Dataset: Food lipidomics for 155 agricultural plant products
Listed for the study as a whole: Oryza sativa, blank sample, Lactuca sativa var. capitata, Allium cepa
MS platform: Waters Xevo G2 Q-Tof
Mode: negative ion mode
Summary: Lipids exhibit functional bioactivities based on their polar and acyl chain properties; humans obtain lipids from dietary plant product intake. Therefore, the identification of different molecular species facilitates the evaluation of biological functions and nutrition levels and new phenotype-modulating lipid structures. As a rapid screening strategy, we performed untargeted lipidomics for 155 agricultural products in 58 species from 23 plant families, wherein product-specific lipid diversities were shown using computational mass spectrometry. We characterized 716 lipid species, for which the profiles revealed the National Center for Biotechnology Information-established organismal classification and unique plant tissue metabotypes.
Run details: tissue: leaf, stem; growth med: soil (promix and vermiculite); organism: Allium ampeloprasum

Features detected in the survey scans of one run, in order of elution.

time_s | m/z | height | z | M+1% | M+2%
259 | 953.610 | 4.7e2 | - | - | -
259 | 174.953 | 4.5e2 | - | - | -
259 | 231.936 | 4.3e2 | - | - | -
259 | 739.519 | 3.3e2 | - | - | -
259 | 846.560 | 3.0e2 | - | - | -
260 | 839.564 | 4.9e2 | - | - | -
260 | 811.560 | 4.4e2 | 1 | 72 | -
260 | 794.535 | 2.2e2 | - | - | -
261 | 794.571 | 3.9e2 | - | - | -
262 | 778.559 | 7.2e2 | 1 | 63 | -
262 | 158.978 | 5.2e2 | - | - | -
262 | 881.525 | 2.5e2 | - | - | -
263 | 940.535 | 5.0e2 | - | - | -
263 | 671.460 | 3.6e2 | - | - | -
264 | 669.456 | 3.3e2 | - | - | -
264 | 1583.146 | 2.3e2 | - | - | -
265 | 996.507 | 6.9e2 | - | - | -
265 | 843.595 | 2.7e2 | - | - | -
265 | 1318.901 | 2.7e2 | - | - | -
266 | 931.484 | 5.4e2 | - | - | -
266 | 984.511 | 5.4e2 | - | - | -
266 | 144.881 | 5.0e2 | - | - | -
266 | 1083.364 | 3.7e2 | - | - | -
268 | 971.514 | 5.4e2 | - | - | -
268 | 1096.393 | 5.3e2 | - | - | -
268 | 1094.395 | 4.4e2 | - | - | -
268 | 1111.452 | 3.9e2 | - | - | -
268 | 718.528 | 3.4e2 | - | - | -
269 | 997.505 | 4.5e2 | - | - | -
269 | 1014.530 | 3.4e2 | - | - | -
269 | 1022.526 | 2.5e2 | - | - | -
269 | 1036.487 | 2.3e2 | - | - | -
270 | 1038.564 | 6.7e2 | - | - | -
270 | 1020.517 | 5.8e2 | - | - | -
270 | 982.546 | 2.8e2 | - | - | -
270 | 931.558 | 2.7e2 | - | - | -
270 | 1034.550 | 2.2e2 | - | - | -
271 | 1011.543 | 4.6e2 | 1 | 42 | -
271 | 940.555 | 3.4e2 | - | - | -
271 | 670.440 | 2.4e2 | - | - | -
272 | 794.547 | 4.9e2 | 1 | 57 | -
272 | 852.593 | 4.4e2 | - | - | -
272 | 800.554 | 4.1e2 | - | - | -
272 | 898.516 | 3.3e2 | - | - | -
272 | 106.039 | 2.9e2 | - | - | -
272 | 187.938 | 2.2e2 | - | - | -
272 | 715.500 | 2.2e2 | - | - | -
274 | 946.683 | 5.5e2 | - | - | -
275 | 847.592 | 5.1e2 | - | - | -
275 | 671.469 | 3.9e2 | - | - | -
275 | 965.648 | 6.6e2 | 1 | 69 | -
276 | 899.587 | 4.4e2 | - | - | -
277 | 918.545 | 2.0e2 | - | - | -
278 | 109.038 | 7.1e2 | - | - | -
278 | 883.563 | 5.7e2 | - | - | -
278 | 822.544 | 4.7e2 | - | - | -
279 | 933.499 | 6.7e2 | - | - | -
279 | 1005.625 | 3.6e2 | - | - | -
279 | 898.586 | 3.0e2 | - | - | -
279 | 855.556 | 2.0e2 | - | - | -
279 | 859.611 | 2.0e2 | - | - | -
279 | 485.277 | 1.9e2 | - | - | -
279 | 571.497 | 6.4e2 | - | - | -
279 | 882.560 | 5.5e2 | - | - | -
279 | 696.487 | 3.5e2 | - | - | -
280 | 598.520 | 6.9e2 | - | - | -
280 | 770.572 | 6.6e2 | - | - | -
280 | 819.552 | 4.3e2 | - | - | -
280 | 956.557 | 2.6e2 | - | - | -
280 | 833.599 | 5.6e2 | - | - | -
280 | 827.573 | 4.5e2 | - | - | -
280 | 792.545 | 3.8e2 | - | - | -
281 | 967.516 | 2.1e2 | - | - | -
282 | 1019.519 | 6.0e2 | - | - | -
282 | 992.542 | 5.1e2 | - | - | -
282 | 800.538 | 4.9e2 | - | - | -
282 | 123.054 | 4.0e2 | - | - | -
282 | 1001.511 | 3.8e2 | - | - | -
282 | 1021.525 | 3.7e2 | - | - | -
282 | 806.587 | 3.1e2 | - | - | -
282 | 1018.550 | 2.7e2 | - | - | -
282 | 846.566 | 2.7e2 | - | - | -
282 | 670.455 | 2.4e2 | - | - | -
282 | 101.934 | 2.3e2 | - | - | -
282 | 946.533 | 2.3e2 | - | - | -
283 | 765.623 | 4.5e2 | - | - | -
283 | 993.530 | 3.9e2 | 1 | 41 | -
283 | 199.805 | 3.9e2 | - | - | -
283 | 219.844 | 2.7e2 | - | - | -
283 | 995.512 | 2.4e2 | - | - | -
283 | 1004.479 | 6.7e2 | - | - | -
283 | 195.809 | 6.0e2 | - | - | -
283 | 775.613 | 5.8e2 | 1 | 54 | -
283 | 965.516 | 4.6e2 | - | - | -
283 | 976.517 | 2.4e2 | - | - | -
284 | 941.494 | 6.9e2 | - | - | -
284 | 885.554 | 6.2e2 | - | - | -
284 | 1006.541 | 3.4e2 | - | - | -
284 | 137.007 | 3.1e2 | - | - | -
284 | 485.286 | 2.5e2 | - | - | -
